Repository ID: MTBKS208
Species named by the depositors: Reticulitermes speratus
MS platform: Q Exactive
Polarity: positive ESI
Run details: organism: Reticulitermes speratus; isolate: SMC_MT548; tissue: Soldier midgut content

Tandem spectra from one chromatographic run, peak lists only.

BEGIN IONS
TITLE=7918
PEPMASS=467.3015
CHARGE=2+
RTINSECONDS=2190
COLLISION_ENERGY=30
796.016 6
221.138 6
177.112 34
155.099 15
149.118 15
146.094 5
134.090 7
133.086 86
131.071 5
124.081 6
107.071 7
102.068 11
91.594 7
90.064 5
89.060 100
87.045 13
80.055 11
73.029 10
END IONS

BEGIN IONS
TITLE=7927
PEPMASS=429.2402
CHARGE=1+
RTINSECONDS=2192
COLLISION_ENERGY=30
327.078 100
179.105 75
90.977 62
85.069 62
END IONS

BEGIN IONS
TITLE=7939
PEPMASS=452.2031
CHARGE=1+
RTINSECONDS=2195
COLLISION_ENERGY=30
417.166 16
343.130 20
325.122 11
269.092 14
185.136 8
153.113 12
150.056 17
132.045 35
122.925 9
112.896 11
93.055 100
91.883 10
75.877 10
75.049 8
75.045 51
71.951 8
69.888 10
57.034 20
END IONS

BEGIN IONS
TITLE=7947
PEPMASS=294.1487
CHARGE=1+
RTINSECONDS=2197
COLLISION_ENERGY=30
235.169 14
191.037 42
165.993 25
163.978 23
151.005 13
148.990 47
145.967 14
139.073 25
138.085 10
132.995 19
130.979 100
127.073 14
112.897 10
102.949 14
96.922 40
90.977 17
90.948 31
72.938 13
END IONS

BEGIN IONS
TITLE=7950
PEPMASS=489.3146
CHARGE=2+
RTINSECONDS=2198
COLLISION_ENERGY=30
968.914 6
927.111 6
816.602 5
619.103 5
355.068 5
221.140 7
177.112 33
149.118 12
133.086 77
124.081 12
107.071 6
105.699 5
102.068 6
91.593 10
89.060 100
87.045 16
80.055 6
73.029 11
END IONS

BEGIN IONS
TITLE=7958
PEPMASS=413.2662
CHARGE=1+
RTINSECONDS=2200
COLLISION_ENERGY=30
413.268 56
315.904 25
311.062 100
269.014 92
251.004 99
END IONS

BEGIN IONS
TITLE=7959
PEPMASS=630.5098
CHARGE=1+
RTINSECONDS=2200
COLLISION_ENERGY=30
443.894 46
367.285 64
229.195 45
216.232 36
187.148 43
173.133 100
147.117 64
145.101 43
135.118 51
109.102 37
105.070 50
101.851 35
95.086 52
93.071 54
83.086 57
81.070 43
END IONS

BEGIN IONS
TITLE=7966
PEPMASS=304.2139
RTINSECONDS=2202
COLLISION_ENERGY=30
199.170 7
112.121 8
111.117 100
69.071 28
END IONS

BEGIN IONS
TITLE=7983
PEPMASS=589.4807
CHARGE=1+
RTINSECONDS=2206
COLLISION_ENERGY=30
589.478 64
163.477 15
139.093 16
124.356 14
95.444 15
91.594 100
80.626 15
59.652 12
54.001 14
52.358 14
END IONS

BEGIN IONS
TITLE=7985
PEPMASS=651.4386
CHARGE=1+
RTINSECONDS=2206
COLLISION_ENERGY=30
586.439 62
462.028 61
209.807 65
133.086 91
89.060 100
END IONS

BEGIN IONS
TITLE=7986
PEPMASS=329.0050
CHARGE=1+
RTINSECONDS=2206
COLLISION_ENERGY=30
227.017 7
184.970 15
176.989 3
174.992 9
159.042 19
98.985 100
END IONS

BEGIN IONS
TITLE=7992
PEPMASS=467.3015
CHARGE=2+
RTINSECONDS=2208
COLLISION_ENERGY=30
856.395 4
221.139 9
199.126 6
177.112 31
164.105 5
155.099 9
149.118 10
134.089 8
133.087 89
131.071 5
124.081 8
102.068 13
91.591 17
89.061 100
87.081 4
87.045 14
80.055 13
73.029 7
END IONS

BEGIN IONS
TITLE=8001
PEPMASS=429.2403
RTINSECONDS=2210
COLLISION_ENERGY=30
327.079 100
276.853 67
254.876 70
220.836 68
155.951 76
114.087 70
71.070 76
END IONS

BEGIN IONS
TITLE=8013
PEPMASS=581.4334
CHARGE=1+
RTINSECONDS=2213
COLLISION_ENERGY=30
547.384 78
482.152 86
455.867 70
369.096 74
214.262 100
60.898 68
END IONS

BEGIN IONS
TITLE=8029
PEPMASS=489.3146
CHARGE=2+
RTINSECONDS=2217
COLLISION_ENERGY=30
741.654 5
327.254 5
221.139 10
177.112 28
155.099 11
149.118 12
134.090 6
133.086 86
131.071 5
124.081 6
107.071 6
102.068 5
91.596 17
91.590 9
90.064 7
89.061 100
87.045 15
73.029 12
END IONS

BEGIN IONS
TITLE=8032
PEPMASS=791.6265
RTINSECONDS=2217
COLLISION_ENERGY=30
186.078 11
185.077 26
184.074 100
179.983 7
86.097 6
END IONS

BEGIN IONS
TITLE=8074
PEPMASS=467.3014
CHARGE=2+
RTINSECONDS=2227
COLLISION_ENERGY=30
283.176 5
221.138 8
177.113 37
164.105 4
155.099 8
149.117 13
134.090 8
133.086 96
124.081 9
102.068 12
91.593 22
90.064 4
89.061 100
87.045 15
80.055 10
73.066 4
73.029 8
69.071 5
END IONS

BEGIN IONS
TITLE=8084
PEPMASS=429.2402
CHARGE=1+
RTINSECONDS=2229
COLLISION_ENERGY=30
327.080 60
249.263 30
129.586 26
110.423 27
108.461 31
101.282 25
91.594 100
90.977 28
61.543 26
51.180 28
END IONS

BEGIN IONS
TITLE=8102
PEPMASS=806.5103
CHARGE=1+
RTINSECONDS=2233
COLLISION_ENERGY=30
806.507 100
605.564 5
570.882 6
522.237 25
350.075 5
201.965 8
195.881 5
183.954 9
140.911 8
END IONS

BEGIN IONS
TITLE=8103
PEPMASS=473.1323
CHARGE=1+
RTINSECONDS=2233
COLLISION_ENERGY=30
473.128 100
429.659 67
130.884 68
85.044 58
END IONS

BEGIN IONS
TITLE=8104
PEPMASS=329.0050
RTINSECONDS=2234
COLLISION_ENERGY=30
227.016 5
184.970 13
174.993 11
159.042 17
98.985 100
END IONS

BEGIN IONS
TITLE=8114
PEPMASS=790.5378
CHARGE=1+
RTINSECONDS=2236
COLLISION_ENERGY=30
790.529 31
747.487 3
506.264 8
443.251 3
441.238 7
329.242 4
186.078 5
185.991 5
185.078 19
184.074 100
167.980 15
125.000 5
124.938 4
86.097 8
END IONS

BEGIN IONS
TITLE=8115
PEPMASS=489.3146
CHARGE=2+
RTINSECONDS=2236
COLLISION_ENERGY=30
327.254 8
283.176 5
221.139 9
177.112 29
164.105 5
155.100 5
149.118 12
146.094 6
134.090 7
133.086 79
124.081 10
107.071 8
102.068 7
91.595 16
89.061 100
87.045 21
80.055 5
73.029 9
END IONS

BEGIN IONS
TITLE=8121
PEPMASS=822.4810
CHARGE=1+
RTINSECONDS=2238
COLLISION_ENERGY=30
822.482 100
327.125 12
307.692 12
193.963 14
END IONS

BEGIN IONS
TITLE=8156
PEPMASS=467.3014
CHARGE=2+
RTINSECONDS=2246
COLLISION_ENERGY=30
327.201 5
239.149 4
221.138 6
203.129 5
177.113 31
175.098 5
155.099 8
149.118 12
133.086 84
124.081 9
118.181 4
107.071 8
102.068 11
91.593 16
89.061 100
87.045 16
80.055 9
73.029 10
END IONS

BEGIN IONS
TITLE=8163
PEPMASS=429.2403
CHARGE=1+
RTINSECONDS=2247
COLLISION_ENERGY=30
327.080 100
165.021 62
163.039 57
81.943 56
END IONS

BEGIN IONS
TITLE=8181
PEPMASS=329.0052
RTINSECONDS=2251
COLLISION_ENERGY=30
227.016 7
184.970 20
176.990 4
174.992 8
159.042 14
98.985 100
END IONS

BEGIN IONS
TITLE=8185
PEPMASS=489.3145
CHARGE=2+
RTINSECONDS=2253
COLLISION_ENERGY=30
812.735 6
647.553 7
634.078 6
327.251 7
221.140 7
178.117 6
177.112 37
155.099 11
149.117 13
133.086 85
124.081 6
113.061 6
102.068 14
91.592 19
89.061 100
87.045 14
80.055 6
73.029 11
END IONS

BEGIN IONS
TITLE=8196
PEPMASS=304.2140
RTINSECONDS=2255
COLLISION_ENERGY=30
199.170 6
112.121 8
111.117 100
69.071 31
END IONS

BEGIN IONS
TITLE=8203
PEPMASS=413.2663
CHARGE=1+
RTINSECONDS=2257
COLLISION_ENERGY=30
413.267 36
311.062 86
301.139 26
269.014 100
251.002 83
226.968 43
143.054 17
END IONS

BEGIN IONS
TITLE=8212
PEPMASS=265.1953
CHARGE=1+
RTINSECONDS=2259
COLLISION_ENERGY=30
223.085 10
205.075 34
181.102 17
181.039 11
163.028 78
149.024 10
145.017 30
139.073 42
139.055 40
127.073 35
120.981 7
112.896 11
102.971 21
97.008 86
87.045 7
84.960 100
78.998 12
59.050 13
END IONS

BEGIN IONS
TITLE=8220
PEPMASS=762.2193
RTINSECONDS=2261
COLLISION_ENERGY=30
620.568 100
363.024 30
361.026 37
301.060 65
300.062 49
229.092 23
226.893 25
184.074 81
167.056 43
158.035 25
109.102 37
95.086 44
91.058 57
81.071 36
73.048 54
71.086 30
69.070 32
END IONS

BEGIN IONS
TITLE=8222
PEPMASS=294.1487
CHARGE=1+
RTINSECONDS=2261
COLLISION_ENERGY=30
277.219 12
235.171 14
234.948 17
191.037 38
165.993 20
163.976 18
157.084 17
151.073 13
148.990 60
139.073 39
132.995 16
130.979 100
127.073 21
113.965 13
102.948 13
96.922 42
90.948 43
72.938 13
END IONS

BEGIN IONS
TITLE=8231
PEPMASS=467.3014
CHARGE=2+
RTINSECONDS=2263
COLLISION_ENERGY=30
221.138 10
199.125 5
177.113 35
175.098 4
155.099 8
149.118 13
134.090 7
133.086 80
131.070 4
124.081 9
107.071 8
102.068 12
91.592 6
89.061 100
87.045 13
80.055 7
73.065 5
73.029 10
END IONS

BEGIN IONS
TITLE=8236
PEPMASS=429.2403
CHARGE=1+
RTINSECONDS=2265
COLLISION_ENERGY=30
412.465 47
327.079 100
191.007 44
90.977 78
END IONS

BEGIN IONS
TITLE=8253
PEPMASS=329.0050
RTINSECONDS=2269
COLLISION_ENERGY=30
227.016 6
184.970 19
176.989 4
174.992 8
159.042 18
116.995 3
98.985 100
END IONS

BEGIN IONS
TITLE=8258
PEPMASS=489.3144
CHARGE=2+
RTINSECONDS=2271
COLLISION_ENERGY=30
629.365 5
603.453 5
327.254 9
327.201 6
199.126 5
177.112 31
155.100 7
149.118 8
133.086 80
131.070 7
124.081 8
112.897 6
91.595 7
90.063 5
89.060 100
87.045 13
80.055 8
73.029 10
END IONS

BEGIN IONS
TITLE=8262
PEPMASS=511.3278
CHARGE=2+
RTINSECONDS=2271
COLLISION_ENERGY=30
918.896 13
674.211 13
556.837 14
427.709 11
310.410 12
226.652 12
177.113 22
156.103 9
155.947 10
155.099 14
133.086 96
129.484 10
119.446 9
91.596 20
91.590 21
89.061 100
87.045 21
73.030 10
END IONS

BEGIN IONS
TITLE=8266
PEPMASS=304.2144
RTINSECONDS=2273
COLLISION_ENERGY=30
199.170 7
112.121 8
111.117 100
69.071 28
END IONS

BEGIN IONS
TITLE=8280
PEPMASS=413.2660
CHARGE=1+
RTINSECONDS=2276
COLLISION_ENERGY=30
413.268 26
334.938 14
326.031 16
311.061 58
279.950 16
269.014 100
251.003 82
226.968 21
210.971 19
112.896 15
69.899 14
END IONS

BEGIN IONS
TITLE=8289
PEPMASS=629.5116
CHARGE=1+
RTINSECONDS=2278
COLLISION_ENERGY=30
629.510 100
514.268 37
373.095 42
225.264 31
204.165 32
167.805 32
145.876 36
END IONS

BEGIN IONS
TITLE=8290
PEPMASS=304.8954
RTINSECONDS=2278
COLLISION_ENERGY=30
199.170 5
112.121 12
111.117 100
69.071 32
END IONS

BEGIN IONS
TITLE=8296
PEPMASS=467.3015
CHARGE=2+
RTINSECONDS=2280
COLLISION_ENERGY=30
896.000 4
739.078 4
265.165 4
221.139 8
177.112 33
155.099 6
149.118 12
134.089 6
133.086 78
131.070 4
124.081 9
107.071 5
102.068 10
91.592 4
89.061 100
87.045 10
80.055 4
73.029 14
END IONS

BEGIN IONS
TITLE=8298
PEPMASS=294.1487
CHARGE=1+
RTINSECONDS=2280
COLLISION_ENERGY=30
208.039 10
191.037 35
165.993 20
163.977 18
160.055 9
151.074 10
151.005 11
148.990 61
145.966 9
139.073 33
132.994 23
130.979 100
129.971 10
127.073 16
108.959 9
96.922 31
90.977 13
90.948 31
END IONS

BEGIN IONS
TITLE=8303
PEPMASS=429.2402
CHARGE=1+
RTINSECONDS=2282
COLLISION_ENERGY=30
414.389 58
327.076 100
186.119 51
157.053 49
END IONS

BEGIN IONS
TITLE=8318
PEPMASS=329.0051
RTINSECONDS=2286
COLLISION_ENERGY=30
227.016 7
184.970 15
176.989 4
174.993 9
159.042 15
114.894 3
98.985 100
END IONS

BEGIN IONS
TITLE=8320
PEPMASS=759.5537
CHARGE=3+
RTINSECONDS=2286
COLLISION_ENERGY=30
759.560 26
619.567 100
507.055 11
498.103 8
454.906 7
415.036 9
360.030 11
359.028 18
356.069 8
309.413 7
300.063 22
299.062 34
282.053 7
257.144 7
240.907 7
239.095 9
230.597 7
184.073 28
END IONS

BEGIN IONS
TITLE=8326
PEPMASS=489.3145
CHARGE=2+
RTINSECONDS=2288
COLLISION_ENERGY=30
327.254 10
221.139 9
184.720 5
177.112 28
155.099 10
149.117 8
133.086 82
131.768 4
131.071 5
124.081 8
121.123 5
107.071 7
102.068 11
91.594 11
89.061 100
87.045 14
80.055 6
73.029 9
END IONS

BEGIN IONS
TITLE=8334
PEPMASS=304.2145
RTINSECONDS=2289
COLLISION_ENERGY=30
199.170 7
112.121 8
111.117 100
69.071 29
END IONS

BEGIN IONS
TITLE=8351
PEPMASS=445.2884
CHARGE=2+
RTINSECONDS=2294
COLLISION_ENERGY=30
359.028 11
221.139 9
204.132 13
203.129 41
177.112 28
155.100 7
149.118 15
133.086 86
124.081 8
107.071 9
102.068 20
91.596 7
91.590 13
89.061 100
87.044 16
80.055 12
73.029 8
71.086 8
END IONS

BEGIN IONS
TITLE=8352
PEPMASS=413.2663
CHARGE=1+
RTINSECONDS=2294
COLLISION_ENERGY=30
413.267 28
311.060 81
269.015 100
260.819 16
251.004 70
226.967 27
186.937 22
93.108 16
67.938 15
58.030 13
53.005 15
END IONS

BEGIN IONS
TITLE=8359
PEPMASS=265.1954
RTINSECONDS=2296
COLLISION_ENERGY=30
223.087 6
205.075 29
181.102 10
181.039 12
163.028 72
149.024 9
145.017 27
139.073 39
139.055 31
127.073 31
112.896 11
102.971 14
97.008 71
90.977 5
87.045 10
84.960 100
78.998 11
59.050 9
END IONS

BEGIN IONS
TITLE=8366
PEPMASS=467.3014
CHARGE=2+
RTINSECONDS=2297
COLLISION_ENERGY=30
824.225 4
300.817 4
221.139 6
199.125 6
177.112 30
155.100 12
149.117 13
134.090 9
133.086 83
131.071 6
124.080 4
107.071 8
102.068 16
91.591 5
89.061 100
87.045 11
80.056 4
73.029 7
END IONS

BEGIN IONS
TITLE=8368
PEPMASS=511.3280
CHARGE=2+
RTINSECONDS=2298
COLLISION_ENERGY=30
875.483 11
364.441 11
283.178 13
223.289 10
177.112 24
136.580 10
133.086 100
125.223 10
124.081 11
93.688 9
91.595 31
91.589 19
90.064 11
89.061 91
87.045 27
81.669 8
80.055 9
END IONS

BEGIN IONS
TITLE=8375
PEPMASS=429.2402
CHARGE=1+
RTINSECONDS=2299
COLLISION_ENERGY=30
327.079 100
204.133 39
198.816 40
179.794 44
97.066 42
92.066 43
75.058 32
END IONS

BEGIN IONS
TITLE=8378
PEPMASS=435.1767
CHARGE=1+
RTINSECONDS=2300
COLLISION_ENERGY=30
292.292 16
259.303 17
132.045 48
122.898 21
93.055 100
83.014 14
75.045 69
57.034 27
END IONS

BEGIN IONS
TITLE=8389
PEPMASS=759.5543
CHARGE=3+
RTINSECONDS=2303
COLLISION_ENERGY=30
1644.277 27
1258.221 26
1145.162 23
803.500 21
768.131 21
759.559 69
619.566 100
580.298 19
359.029 25
300.062 26
299.062 46
295.174 17
269.393 15
265.494 13
239.094 14
187.531 15
184.074 39
END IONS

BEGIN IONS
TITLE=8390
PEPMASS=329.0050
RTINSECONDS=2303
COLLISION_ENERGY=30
227.016 11
184.970 21
176.990 4
174.992 13
159.042 17
98.985 100
END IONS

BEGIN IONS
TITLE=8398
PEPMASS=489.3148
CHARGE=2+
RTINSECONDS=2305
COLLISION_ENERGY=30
947.585 5
327.252 5
221.139 6
199.126 5
177.113 32
155.100 8
149.117 14
134.090 5
133.086 87
131.071 7
107.071 9
102.068 10
91.594 15
90.064 5
89.060 100
87.045 15
80.055 8
73.029 7
END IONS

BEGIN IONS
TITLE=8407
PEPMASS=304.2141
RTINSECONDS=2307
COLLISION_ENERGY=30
199.170 7
112.121 8
111.117 100
69.071 29
END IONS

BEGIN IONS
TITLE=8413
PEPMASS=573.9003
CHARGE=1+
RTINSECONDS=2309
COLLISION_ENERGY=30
426.799 95
408.788 100
374.027 57
258.282 58
209.039 64
123.133 54
112.896 70
END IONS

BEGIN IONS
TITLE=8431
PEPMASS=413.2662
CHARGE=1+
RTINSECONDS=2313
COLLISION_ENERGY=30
413.266 23
311.060 86
284.770 19
269.014 100
251.005 96
226.966 42
214.267 16
214.161 18
167.895 18
94.863 19
END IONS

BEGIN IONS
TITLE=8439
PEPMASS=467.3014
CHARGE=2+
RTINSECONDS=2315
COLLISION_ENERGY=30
890.226 5
823.496 5
283.174 6
221.140 7
199.126 5
177.113 29
149.118 11
146.094 6
134.090 6
133.086 100
124.081 8
107.071 7
102.068 10
91.591 7
89.061 98
87.045 17
80.055 9
73.029 6
END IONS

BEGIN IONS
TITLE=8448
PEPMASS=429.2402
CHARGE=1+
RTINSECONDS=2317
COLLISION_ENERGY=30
327.078 100
299.855 80
90.978 76
85.019 70
62.917 64
END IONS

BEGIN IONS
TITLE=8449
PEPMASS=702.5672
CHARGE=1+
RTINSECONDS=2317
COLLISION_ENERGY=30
687.392 56
622.424 65
381.302 94
317.244 57
203.180 100
176.214 53
135.118 81
133.102 55
121.102 82
119.086 82
117.071 57
117.055 84
107.086 64
105.070 84
95.086 70
83.086 64
81.071 58
67.055 83
END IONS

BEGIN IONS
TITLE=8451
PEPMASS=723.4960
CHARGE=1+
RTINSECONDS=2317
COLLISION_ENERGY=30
389.943 16
273.981 16
161.291 18
138.309 16
120.665 17
111.686 16
91.592 100
69.176 13
62.063 13
END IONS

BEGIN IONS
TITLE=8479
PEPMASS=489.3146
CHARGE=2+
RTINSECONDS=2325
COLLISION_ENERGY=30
925.831 5
820.340 5
801.888 5
527.517 6
327.253 6
284.763 6
221.139 12
177.113 37
149.118 12
134.090 8
133.086 86
124.081 5
102.068 10
91.593 11
89.061 100
87.045 16
80.055 9
73.029 9
END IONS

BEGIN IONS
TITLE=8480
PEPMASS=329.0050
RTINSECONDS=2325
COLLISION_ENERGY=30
227.017 7
184.970 18
176.990 4
174.993 10
159.042 15
98.985 100
90.977 4
END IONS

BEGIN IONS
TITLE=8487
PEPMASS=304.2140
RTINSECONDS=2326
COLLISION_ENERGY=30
199.170 7
112.121 8
111.118 100
69.071 28
END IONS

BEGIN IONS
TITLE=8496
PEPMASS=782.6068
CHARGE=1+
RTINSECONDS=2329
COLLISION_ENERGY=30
726.682 13
693.068 12
361.243 11
328.148 16
227.129 15
85.102 48
71.086 100
57.071 61
57.034 26
END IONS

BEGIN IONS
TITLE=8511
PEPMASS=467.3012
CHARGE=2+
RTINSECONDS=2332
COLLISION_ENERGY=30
759.622 4
493.762 4
415.579 4
283.175 4
221.139 11
177.112 29
155.100 11
149.117 9
134.089 4
133.086 91
124.081 7
102.069 6
91.593 23
90.064 4
89.061 100
87.045 14
80.055 7
73.029 9
END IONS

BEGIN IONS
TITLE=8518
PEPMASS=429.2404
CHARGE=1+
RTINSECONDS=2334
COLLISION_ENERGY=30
327.078 100
304.333 92
219.943 82
197.123 80
181.146 97
END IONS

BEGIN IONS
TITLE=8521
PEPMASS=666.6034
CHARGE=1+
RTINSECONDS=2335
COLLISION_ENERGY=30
474.451 100
401.230 83
248.015 76
61.969 62
END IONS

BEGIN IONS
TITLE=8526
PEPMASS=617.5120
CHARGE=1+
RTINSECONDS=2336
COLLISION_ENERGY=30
617.507 100
363.019 83
317.972 92
234.164 94
136.950 77
131.900 70
END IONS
